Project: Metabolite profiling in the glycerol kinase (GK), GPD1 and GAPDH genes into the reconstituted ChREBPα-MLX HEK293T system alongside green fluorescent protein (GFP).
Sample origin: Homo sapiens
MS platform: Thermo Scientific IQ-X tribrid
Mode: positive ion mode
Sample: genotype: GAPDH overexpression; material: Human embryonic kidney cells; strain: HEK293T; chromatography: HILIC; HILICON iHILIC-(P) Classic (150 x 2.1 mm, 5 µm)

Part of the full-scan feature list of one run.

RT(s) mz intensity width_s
520 230.066 5.1e4 12
520 665.120 5.0e4 14
520 143.082 4.8e4 51
520 468.017 4.5e4 8
520 165.055 4.4e4 8
520 213.016 4.3e4 6
520 438.380 4.2e4 9
520 358.075 4.0e4 6
520 269.108 3.9e4 17
522 146.118 4.8e5 6
522 218.139 2.6e5 8
522 232.155 1.3e5 6
522 178.144 7.7e4 14
522 144.102 6.1e4 11
522 116.074 5.9e4 14
522 170.081 5.6e4 11
522 158.118 4.6e4 8
523 124.087 5.8e5 6
523 324.060 1.1e5 9
523 103.087 1.1e5 9
523 85.076 8.6e4 8
523 119.082 7.2e4 9
527 348.141 1.3e5 6
527 290.146 7.5e4 11
527 250.988 6.8e4 9
527 319.162 5.1e4 8
528 243.027 6.7e5 6
528 102.128 5.9e5 44
528 385.128 5.4e5 8
528 277.103 4.8e5 6
528 264.040 3.4e5 8
528 379.129 2.8e5 6
528 233.113 1.9e5 8
528 367.118 1.8e5 6
528 145.050 1.8e5 6
528 298.993 9.0e4 6
528 261.037 8.2e4 6
528 228.087 8.0e4 48
528 260.053 7.8e4 8
528 246.080 7.6e4 11
528 283.019 7.3e4 6
528 98.984 7.2e4 8
528 228.110 6.7e4 19
528 99.044 6.2e4 6
528 278.064 5.8e4 8
528 748.299 4.3e4 6
528 127.039 4.0e4 6
528 220.083 4.0e4 6
530 354.124 4.3e5 6
530 268.104 3.0e5 19
530 109.029 2.5e5 6
530 304.162 1.7e5 14
530 941.910 1.2e5 6
530 941.993 1.1e5 6
530 238.094 7.8e4 9
530 941.827 7.3e4 8
530 942.161 5.7e4 11
530 869.534 5.7e4 11
530 372.134 5.6e4 6
530 942.244 5.3e4 8
530 369.135 5.1e4 8
530 370.119 4.4e4 8
530 263.053 4.4e4 8
530 207.006 4.3e4 6
531 322.107 1.7e5 11
531 941.743 8.3e4 8
533 98.071 2.2e5 6
533 468.122 1.1e5 11
534 338.077 3.4e5 9
534 184.049 1.6e5 9
534 912.164 1.2e5 9
534 134.045 9.6e4 11
534 394.092 5.8e4 8
534 147.113 4.0e4 77
536 245.057 5.9e5 9
536 175.054 5.2e5 8
536 250.094 3.4e5 9
536 176.038 3.1e5 8
536 88.022 3.1e5 8
536 250.051 3.0e5 8
536 348.071 2.2e5 11
536 561.198 1.4e5 6
536 309.166 1.3e5 9
536 95.060 1.2e5 47
536 262.140 1.1e5 16
536 129.048 1.1e5 12
536 185.116 1.1e5 12
536 278.995 1.0e5 11
536 451.168 9.8e4 9
536 97.076 9.8e4 11
536 177.069 9.5e4 6
536 993.487 9.3e4 8
536 445.143 9.1e4 6
536 173.038 8.0e4 9
536 158.027 7.3e4 11
536 360.141 6.9e4 9
536 194.048 6.7e4 9
536 447.069 6.4e4 6
536 218.125 6.3e4 8
536 324.060 6.0e4 6
